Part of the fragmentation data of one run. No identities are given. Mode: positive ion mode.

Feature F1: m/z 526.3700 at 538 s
<mz_values>104.107 105.110 184.073 185.077 186.077 508.367 526.377</mz_values>
<intensity_values>39.99 12.10 100.00 37.52 22.79 9.60 15.64</intensity_values>

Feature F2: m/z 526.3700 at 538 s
<mz_values>183.994 184.995 186.004 507.305 508.293</mz_values>
<intensity_values>37.43 15.04 5.72 54.79 100.00</intensity_values>

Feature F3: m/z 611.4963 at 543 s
<mz_values>355.119 355.969 417.399 418.350 432.238 473.350 497.112 524.457 546.328 553.708 554.340 555.215 558.238 563.263 567.303 575.604 579.269 593.437 594.282</mz_values>
<intensity_values>7.30 5.51 16.64 100.00 9.65 5.36 6.75 4.99 4.33 5.47 5.15 4.68 37.21 6.92 4.36 7.19 15.95 22.42 12.21</intensity_values>

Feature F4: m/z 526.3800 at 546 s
<mz_values>104.107 105.110 184.073 185.077 186.077 508.365 526.376</mz_values>
<intensity_values>41.58 13.27 100.00 37.35 26.76 11.68 35.35</intensity_values>

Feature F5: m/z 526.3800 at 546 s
<mz_values>183.985 184.973 185.979 506.346 507.292 508.271</mz_values>
<intensity_values>24.61 9.67 6.29 4.45 16.32 100.00</intensity_values>

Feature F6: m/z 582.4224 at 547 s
<mz_values>104.107 165.031 283.262 353.188 354.189 526.221</mz_values>
<intensity_values>11.36 4.14 100.00 5.57 10.29 4.02</intensity_values>

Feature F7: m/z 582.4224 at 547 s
<mz_values>283.320 354.342 524.297 525.324 526.183 564.274 565.369</mz_values>
<intensity_values>35.13 6.17 46.97 10.04 29.39 16.72 100.00</intensity_values>

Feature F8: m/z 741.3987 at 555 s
<mz_values>171.171 184.082 226.953 244.093 333.249 459.256 477.268 485.188 522.505 523.427 547.164 551.270 566.347 602.327 621.468 637.488 656.346 659.432 679.999 681.396 682.241 683.399 699.407 704.509 705.569 709.574 723.332 724.482</mz_values>
<intensity_values>8.70 13.71 11.35 14.03 7.02 12.67 11.44 8.66 13.52 11.30 7.18 8.70 8.12 13.48 49.03 11.61 40.94 19.99 25.73 67.25 7.60 100.00 13.92 11.31 23.19 12.39 47.45 46.95</intensity_values>

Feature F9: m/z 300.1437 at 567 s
<mz_values>65.964 70.052 81.095 106.040 112.879 168.093 184.155 211.134 212.197 215.892 240.109 245.882 250.115 254.182 258.984 272.135 282.194 283.184 283.787 286.146</mz_values>
<intensity_values>7.97 12.93 9.78 13.08 11.91 5.34 13.79 10.82 12.80 4.40 15.03 9.92 17.60 11.38 9.70 7.19 98.59 100.00 8.07 21.44</intensity_values>

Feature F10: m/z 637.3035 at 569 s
<mz_values>200.053 336.998 392.994 469.011 525.181 581.131</mz_values>
<intensity_values>4.11 11.22 36.22 10.53 15.25 100.00</intensity_values>

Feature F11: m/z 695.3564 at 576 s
<mz_values>324.350 471.201 492.234 541.349 575.470 577.183 593.255 595.358 613.168 620.646 631.512 635.439 637.387 638.321 652.386 677.411 678.686</mz_values>
<intensity_values>7.08 4.11 4.44 4.00 20.86 4.30 9.55 9.46 18.29 5.33 6.59 18.14 100.00 6.30 6.04 17.20 11.83</intensity_values>

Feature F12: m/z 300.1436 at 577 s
<mz_values>189.135 197.064 198.878 210.185 215.080 225.232 226.172 240.191 242.259 243.090 244.071 259.248 283.194 283.996</mz_values>
<intensity_values>8.70 16.31 15.89 9.26 12.52 53.86 11.28 44.64 17.72 14.63 19.21 13.21 100.00 8.78</intensity_values>

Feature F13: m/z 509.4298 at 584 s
<mz_values>123.121 154.116 356.296 357.263 449.387 450.990 478.380 491.412 509.430</mz_values>
<intensity_values>3.42 18.48 69.29 4.25 3.11 3.23 24.52 7.95 100.00</intensity_values>

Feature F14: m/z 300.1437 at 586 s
<mz_values>74.088 95.087 141.970 164.884 185.134 187.023 188.078 193.105 214.143 214.968 218.027 240.006 242.208 244.045 246.111 254.277 257.165 268.163 282.190 283.208</mz_values>
<intensity_values>5.55 4.37 4.44 8.76 4.87 6.14 7.49 12.46 12.12 47.02 14.29 7.35 19.07 7.89 9.19 5.47 14.69 4.21 54.39 100.00</intensity_values>

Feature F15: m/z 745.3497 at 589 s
<mz_values>685.382 687.232 727.512 728.563</mz_values>
<intensity_values>13.77 100.00 22.45 12.08</intensity_values>

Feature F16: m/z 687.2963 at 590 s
<mz_values>198.992 331.086 387.149 519.110 575.172 631.235 687.297</mz_values>
<intensity_values>16.93 21.44 63.18 13.31 72.66 100.00 24.39</intensity_values>

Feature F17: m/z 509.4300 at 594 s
<mz_values>154.079 356.261 357.256 449.431 478.328 491.391</mz_values>
<intensity_values>31.80 100.00 5.59 5.80 33.32 9.68</intensity_values>

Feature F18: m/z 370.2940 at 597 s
<mz_values>81.037 98.129 123.054 154.058 199.160 217.144 311.294 339.326 352.418</mz_values>
<intensity_values>5.14 10.96 100.00 34.23 20.24 6.80 20.52 8.29 4.52</intensity_values>

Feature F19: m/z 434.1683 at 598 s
<mz_values>237.050 385.079 416.893</mz_values>
<intensity_values>34.30 100.00 21.53</intensity_values>

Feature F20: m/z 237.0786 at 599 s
<mz_values>95.089 99.081 104.067 105.116 117.092 122.022 149.101 163.198 164.134 177.172 180.193 195.153 196.002 205.207 208.105 219.181 220.247</mz_values>
<intensity_values>5.27 4.83 100.00 25.63 4.38 4.26 6.72 18.18 11.18 10.15 17.07 19.74 14.38 41.65 10.70 67.33 6.48</intensity_values>

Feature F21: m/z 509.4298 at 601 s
<mz_values>154.031 356.188 357.226 449.297 478.304 491.380</mz_values>
<intensity_values>28.87 100.00 6.30 9.56 29.83 11.58</intensity_values>

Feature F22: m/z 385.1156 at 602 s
<mz_values>149.045 163.060 181.071 281.051 297.046 299.061</mz_values>
<intensity_values>8.23 100.00 14.18 26.49 4.08 10.91</intensity_values>

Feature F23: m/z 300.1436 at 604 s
<mz_values>99.991 125.099 137.091 164.947 168.189 175.093 186.217 186.856 194.155 198.126 199.122 200.043 202.115 212.010 214.902 237.130 240.754 256.103 256.859 258.303 264.106 267.102 272.117 273.279 282.257 283.187 284.230</mz_values>
<intensity_values>7.31 8.50 8.93 7.76 4.45 6.63 5.66 10.40 4.35 6.84 22.01 6.91 5.50 5.14 32.22 11.09 16.11 8.05 12.23 9.18 18.01 13.25 5.03 4.42 100.00 50.62 11.56</intensity_values>

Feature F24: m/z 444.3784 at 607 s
<mz_values>121.097 163.081 173.164 185.192 221.863 257.299 297.133 299.186 311.297 318.345 341.013 349.181 358.745 359.852 361.042 362.431 369.111 378.163 381.302 384.263 385.185 386.891 388.144 403.295 411.317 412.244 426.287 427.307</mz_values>
<intensity_values>6.58 14.10 7.78 16.18 13.01 22.76 8.00 7.60 31.98 9.16 100.00 11.43 18.29 11.11 11.08 11.38 7.73 6.15 6.45 25.93 26.61 20.94 29.81 5.94 6.20 15.56 76.30 68.37</intensity_values>

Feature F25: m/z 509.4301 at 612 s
<mz_values>123.066 154.068 356.250 449.451 478.382 491.538</mz_values>
<intensity_values>5.62 27.30 100.00 4.89 33.30 10.19</intensity_values>

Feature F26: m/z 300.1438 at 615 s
<mz_values>83.103 84.027 101.091 162.097 200.104 208.220 212.241 222.142 226.105 232.023 239.976 241.047 242.106 243.187 244.135 252.981 254.057 255.120 264.235 268.314 272.275 282.253 283.039</mz_values>
<intensity_values>16.77 4.15 5.66 14.67 7.53 15.17 7.14 12.85 18.44 5.64 22.89 22.47 36.61 29.32 9.96 18.02 44.37 23.28 25.05 14.60 13.56 45.75 100.00</intensity_values>

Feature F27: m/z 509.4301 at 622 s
<mz_values>154.060 356.245 357.321 478.426 491.338</mz_values>
<intensity_values>27.18 100.00 4.03 29.14 11.01</intensity_values>

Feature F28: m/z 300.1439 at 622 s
<mz_values>140.167 171.209 173.134 186.202 187.216 188.199 200.172 204.128 211.222 240.147 241.276 242.168 272.025 282.298 283.290</mz_values>
<intensity_values>4.18 17.77 16.72 6.61 4.11 7.85 5.44 6.44 4.64 19.89 9.23 14.10 5.07 36.57 100.00</intensity_values>

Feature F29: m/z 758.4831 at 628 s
<mz_values>146.981 164.920 184.073 281.049 283.260 407.248 575.427 699.421 699.913 700.918 758.488</mz_values>
<intensity_values>6.54 7.65 54.69 4.37 4.67 4.15 100.00 25.66 12.02 5.06 13.85</intensity_values>

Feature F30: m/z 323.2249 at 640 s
<mz_values>123.136 133.095 135.061 137.004 151.105 168.954 182.812 210.134 222.160 223.272 225.206 233.087 262.100 263.320 264.125 265.289 281.305 287.127 295.292 305.366 306.294</mz_values>
<intensity_values>5.67 4.45 6.10 7.87 10.83 16.04 11.42 5.36 7.95 4.29 16.41 6.57 22.72 10.28 10.47 4.08 7.52 42.08 6.41 100.00 20.18</intensity_values>

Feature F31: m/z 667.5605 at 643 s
<mz_values>280.172 309.008 361.446 385.762 427.450 439.679 462.354 526.356 527.292 549.471 569.423 573.291 580.442 582.025 582.995 583.799 591.485 604.092 607.313 608.542 609.287 610.409 611.327 624.361 631.533 635.433 649.462 650.342</mz_values>
<intensity_values>25.62 12.42 14.34 36.62 15.10 13.03 30.37 31.81 13.30 20.71 18.94 19.62 61.99 37.82 63.15 12.79 14.98 18.06 25.16 42.18 80.14 38.77 27.04 21.97 15.73 22.05 100.00 96.85</intensity_values>

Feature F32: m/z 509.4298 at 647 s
<mz_values>154.115 356.293 357.284 478.441 491.424</mz_values>
<intensity_values>29.55 100.00 4.34 32.02 5.43</intensity_values>

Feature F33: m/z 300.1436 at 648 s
<mz_values>123.026 143.027 158.952 163.153 171.012 182.970 198.966 200.025 240.102 252.211 254.202 255.147 258.061 265.307 272.006 282.233 283.161</mz_values>
<intensity_values>8.39 4.94 7.69 9.66 45.95 7.30 12.61 11.49 23.23 7.36 15.89 33.06 23.41 26.78 13.54 100.00 78.61</intensity_values>

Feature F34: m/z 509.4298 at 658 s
<mz_values>154.126 356.230 357.298 478.314 491.138</mz_values>
<intensity_values>29.57 100.00 4.43 28.26 5.55</intensity_values>

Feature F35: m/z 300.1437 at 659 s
<mz_values>100.060 106.022 107.857 124.091 138.982 143.114 157.184 164.985 169.201 200.135 207.939 215.146 216.166 223.079 240.127 242.185 244.081 254.987 256.944 258.281 265.239 269.998 271.238 272.103 282.274 283.236</mz_values>
<intensity_values>13.55 12.04 19.09 9.41 22.84 18.50 12.49 9.55 13.60 66.03 50.67 5.42 27.10 24.72 31.77 46.24 15.87 17.53 35.59 11.87 29.28 12.71 11.51 11.05 43.75 100.00</intensity_values>

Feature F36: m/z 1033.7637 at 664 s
<mz_values>527.122 599.227 620.470 625.513 684.327 776.839 778.136 782.291 832.453 836.283 890.732 905.552 916.461 917.312 918.291 930.233 948.252 949.146 951.374 961.333 973.495 975.263 976.024 990.183 997.665 998.549 1015.727 1016.440</mz_values>
<intensity_values>11.92 10.17 9.20 9.17 7.49 7.78 9.34 6.85 11.18 6.69 8.23 8.61 14.15 8.29 6.62 7.31 53.12 32.89 12.76 10.84 20.17 38.23 10.75 15.21 100.00 53.56 28.76 10.33</intensity_values>

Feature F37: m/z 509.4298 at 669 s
<mz_values>154.027 356.194 478.306 491.408</mz_values>
<intensity_values>25.77 100.00 25.14 6.72</intensity_values>

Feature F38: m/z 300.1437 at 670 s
<mz_values>97.058 106.041 109.085 124.033 141.127 150.017 171.992 184.040 186.782 200.215 215.011 242.965 244.045 255.050 264.332 282.221 283.078</mz_values>
<intensity_values>27.60 24.34 5.10 16.36 11.28 8.36 19.01 16.03 36.76 31.12 19.46 26.12 11.11 16.87 34.75 69.88 100.00</intensity_values>

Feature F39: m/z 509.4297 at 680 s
<mz_values>154.141 356.291 357.276 478.464 491.348 509.428</mz_values>
<intensity_values>20.43 82.37 3.89 25.85 5.22 100.00</intensity_values>

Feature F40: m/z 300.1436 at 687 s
<mz_values>163.171 170.178 176.078 199.083 199.902 202.207 215.217 237.217 242.063 256.108 257.213 258.840 272.295 282.278 283.239</mz_values>
<intensity_values>4.97 13.57 6.22 19.78 6.15 14.26 10.19 15.52 10.79 6.29 9.13 5.80 13.13 24.62 100.00</intensity_values>

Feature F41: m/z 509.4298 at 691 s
<mz_values>154.040 356.198 478.260 491.435</mz_values>
<intensity_values>28.65 100.00 25.46 4.24</intensity_values>

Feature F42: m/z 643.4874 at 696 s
<mz_values>96.876 155.023 164.202 215.127 242.925 339.191 341.208 372.239 390.962 487.239 488.420 510.118 516.557 588.855 602.193 626.386 641.839</mz_values>
<intensity_values>35.04 34.27 34.98 72.03 30.60 100.00 83.09 38.41 38.41 46.51 51.39 41.96 37.11 37.85 36.16 42.58 45.06</intensity_values>

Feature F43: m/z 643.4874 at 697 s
<mz_values>135.178 255.238 284.904 298.213 339.297 341.255 377.205 415.842 429.233 457.230 489.445 537.193 553.359 554.363 558.354 561.254 569.268 583.219 585.310 586.669 599.110 607.323 611.474 625.441 626.350 628.460 635.105 635.944</mz_values>
<intensity_values>17.68 13.73 12.28 12.21 67.81 19.02 16.25 11.64 20.43 15.20 18.54 22.57 18.21 14.25 17.43 38.32 35.02 53.40 64.60 15.52 28.33 62.41 24.44 18.89 100.00 25.62 27.90 24.37</intensity_values>

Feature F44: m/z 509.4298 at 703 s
<mz_values>123.010 154.059 356.255 357.351 478.384 491.378</mz_values>
<intensity_values>4.44 33.77 100.00 5.69 28.44 6.99</intensity_values>

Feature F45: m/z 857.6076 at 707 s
<mz_values>458.511 497.173 522.062 623.206 657.140 683.553 687.293 700.750 721.513 741.348 742.345 759.561 770.233 772.307 775.300 784.453 794.869 796.856 797.494 798.628 799.492 800.213 801.530 808.705 821.560 830.633 839.700 840.541</mz_values>
<intensity_values>10.96 14.10 24.84 9.80 11.50 20.48 11.85 11.29 16.37 21.18 11.99 15.09 10.67 27.83 26.25 16.04 14.75 13.38 52.88 27.73 56.54 14.18 100.00 10.20 25.32 12.55 23.50 33.20</intensity_values>

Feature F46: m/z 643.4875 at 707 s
<mz_values>111.042 127.871 167.971 176.992 197.000 197.029 215.128 256.914 317.190 318.764 339.191 341.203 356.787 466.914 533.586 625.007</mz_values>
<intensity_values>38.66 32.00 33.31 39.73 33.07 33.18 74.21 38.50 50.70 37.83 100.00 89.01 56.46 34.90 37.17 36.45</intensity_values>

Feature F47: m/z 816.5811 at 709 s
<mz_values>327.147 429.154 541.255 557.186 559.213 651.400 669.285 687.320 799.300</mz_values>
<intensity_values>34.50 6.30 55.81 33.06 5.90 6.74 25.71 15.82 100.00</intensity_values>

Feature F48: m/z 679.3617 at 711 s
<mz_values>317.095 412.362 429.272 515.012 535.282 543.244 563.105 581.538 597.197 619.317 620.370 621.343 636.548 641.413 643.294 647.466 661.438 662.543</mz_values>
<intensity_values>4.75 7.97 7.82 6.79 9.38 5.01 15.70 5.22 4.88 88.18 32.25 100.00 4.94 6.60 8.63 5.04 24.00 37.77</intensity_values>

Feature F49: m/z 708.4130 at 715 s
<mz_values>113.960 184.072 185.216 249.269 279.113 284.896 285.778 327.718 335.179 414.708 453.125 464.994 505.092 509.185 541.770 621.309</mz_values>
<intensity_values>4.00 15.37 4.28 4.68 7.90 4.79 4.40 4.61 6.65 4.55 11.37 4.57 4.61 24.33 4.08 100.00</intensity_values>

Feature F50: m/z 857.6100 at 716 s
<mz_values>184.081 228.163 519.359 521.367 625.502 644.302 683.010 687.483 700.600 736.768 739.658 741.454 743.369 749.533 771.800 772.656 774.515 783.349 794.531 797.258 798.563 799.409 800.617 813.675 817.428 818.776 819.555 839.524</mz_values>
<intensity_values>28.08 13.92 43.87 23.46 17.91 17.26 18.23 19.36 19.90 15.23 22.97 55.41 23.97 20.83 39.73 56.64 19.78 19.50 18.54 82.08 23.17 100.00 14.94 20.32 30.08 22.73 16.09 30.82</intensity_values>

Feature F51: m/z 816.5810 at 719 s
<mz_values>101.059 111.044 129.055 197.117 215.128 327.253 429.248 541.373</mz_values>
<intensity_values>11.58 26.44 23.78 8.92 59.03 100.00 28.39 21.37</intensity_values>

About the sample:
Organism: Homo sapiens
Instrument: LTQ Velos ETD
Preparation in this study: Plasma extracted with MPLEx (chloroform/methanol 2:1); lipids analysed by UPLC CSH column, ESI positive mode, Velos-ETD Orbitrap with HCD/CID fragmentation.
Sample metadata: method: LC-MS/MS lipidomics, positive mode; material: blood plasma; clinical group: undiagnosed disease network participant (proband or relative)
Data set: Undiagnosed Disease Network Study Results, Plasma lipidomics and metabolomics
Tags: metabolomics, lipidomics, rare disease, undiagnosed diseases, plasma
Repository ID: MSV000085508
